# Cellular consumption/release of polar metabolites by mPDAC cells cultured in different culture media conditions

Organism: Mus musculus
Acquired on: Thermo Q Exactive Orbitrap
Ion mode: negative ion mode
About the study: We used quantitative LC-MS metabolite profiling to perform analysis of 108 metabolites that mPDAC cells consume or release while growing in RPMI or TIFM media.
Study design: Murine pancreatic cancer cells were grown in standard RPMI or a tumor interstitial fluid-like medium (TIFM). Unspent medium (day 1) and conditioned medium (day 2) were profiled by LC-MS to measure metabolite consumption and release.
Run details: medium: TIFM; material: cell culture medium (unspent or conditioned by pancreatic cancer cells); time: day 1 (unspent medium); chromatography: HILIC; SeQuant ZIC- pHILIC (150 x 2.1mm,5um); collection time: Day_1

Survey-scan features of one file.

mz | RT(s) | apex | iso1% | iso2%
75.009 | 765 | 3.3e4 | - | -
85.251 | 765 | 3.2e4 | - | -
608.042 | 765 | 3.0e4 | - | -
109.794 | 765 | 2.9e4 | - | -
78.090 | 765 | 2.7e4 | - | -
75.478 | 765 | 2.7e4 | - | -
115.958 | 765 | 2.7e4 | - | -
217.018 | 766 | 1.6e5 | - | -
116.026 | 766 | 1.3e5 | - | -
391.036 | 766 | 9.7e4 | - | -
662.406 | 766 | 7.1e4 | - | -
105.937 | 766 | 4.9e4 | - | -
411.496 | 766 | 4.7e4 | - | -
74.219 | 766 | 3.9e4 | - | -
121.884 | 766 | 3.5e4 | - | -
98.796 | 766 | 3.4e4 | - | -
384.521 | 766 | 3.3e4 | - | -
120.013 | 766 | 3.3e4 | - | -
152.012 | 766 | 3.0e4 | - | -
140.835 | 766 | 2.8e4 | - | -
383.050 | 767 | 1.6e5 | - | -
134.037 | 767 | 1.5e5 | - | -
231.001 | 767 | 1.2e5 | - | -
310.971 | 767 | 1.2e5 | - | -
449.955 | 767 | 7.9e4 | - | -
523.371 | 767 | 6.9e4 | - | -
159.417 | 767 | 6.0e4 | - | -
865.189 | 767 | 5.9e4 | - | -
159.537 | 767 | 5.5e4 | - | -
350.359 | 767 | 5.4e4 | - | -
360.118 | 767 | 4.5e4 | - | -
128.692 | 767 | 4.4e4 | - | -
205.874 | 767 | 4.3e4 | - | -
136.086 | 767 | 4.1e4 | - | -
137.993 | 767 | 4.1e4 | - | -
287.176 | 767 | 4.0e4 | - | -
312.353 | 767 | 3.8e4 | - | -
133.802 | 767 | 3.6e4 | - | -
395.753 | 767 | 3.5e4 | - | -
109.239 | 767 | 3.3e4 | - | -
108.137 | 767 | 3.3e4 | - | -
119.947 | 767 | 3.2e4 | - | -
111.490 | 767 | 3.1e4 | - | -
103.899 | 767 | 2.8e4 | - | -
71.795 | 767 | 2.8e4 | - | -
87.592 | 767 | 2.7e4 | - | -
90.447 | 767 | 2.6e4 | - | -
191.007 | 768 | 2.3e5 | - | -
191.038 | 768 | 1.4e5 | - | -
423.924 | 768 | 7.7e4 | - | -
294.400 | 768 | 6.3e4 | - | -
159.534 | 768 | 5.0e4 | - | -
216.296 | 768 | 4.8e4 | - | -
245.160 | 768 | 4.6e4 | - | -
232.614 | 768 | 4.6e4 | - | -
144.137 | 768 | 4.4e4 | - | -
264.921 | 768 | 4.3e4 | - | -
436.949 | 768 | 3.9e4 | - | -
117.436 | 768 | 3.7e4 | - | -
107.594 | 768 | 3.6e4 | - | -
85.198 | 768 | 3.5e4 | - | -
97.521 | 768 | 3.4e4 | - | -
81.197 | 768 | 3.3e4 | - | -
74.843 | 768 | 3.0e4 | - | -
304.462 | 768 | 3.0e4 | - | -
123.869 | 768 | 2.9e4 | - | -
196.038 | 770 | 2.5e5 | - | -
212.991 | 770 | 1.5e5 | - | -
405.032 | 770 | 7.3e4 | - | -
104.005 | 770 | 6.9e4 | - | -
523.382 | 770 | 6.8e4 | - | -
188.417 | 770 | 6.0e4 | - | -
221.008 | 770 | 4.9e4 | - | -
469.738 | 770 | 4.8e4 | - | -
165.602 | 770 | 4.6e4 | - | -
119.313 | 770 | 4.6e4 | - | -
115.004 | 770 | 4.5e4 | - | -
329.088 | 770 | 4.3e4 | - | -
85.207 | 770 | 4.0e4 | - | -
146.692 | 770 | 3.9e4 | - | -
168.752 | 770 | 3.8e4 | - | -
94.972 | 770 | 3.7e4 | - | -
173.092 | 770 | 3.7e4 | - | -
79.106 | 770 | 3.5e4 | - | -
99.418 | 770 | 3.4e4 | - | -
90.031 | 770 | 3.4e4 | - | -
94.773 | 770 | 3.3e4 | - | -
155.718 | 770 | 3.3e4 | - | -
72.690 | 770 | 3.3e4 | - | -
96.133 | 770 | 3.2e4 | - | -
143.303 | 770 | 3.1e4 | - | -
88.769 | 770 | 3.0e4 | - | -
138.037 | 770 | 3.0e4 | - | -
137.970 | 770 | 3.0e4 | - | -
85.177 | 770 | 2.5e4 | - | -
77.757 | 770 | 2.4e4 | - | -
147.031 | 771 | 1.8e5 | - | -
199.046 | 771 | 9.5e4 | - | -
159.419 | 771 | 6.1e4 | - | -
384.526 | 771 | 5.5e4 | - | -
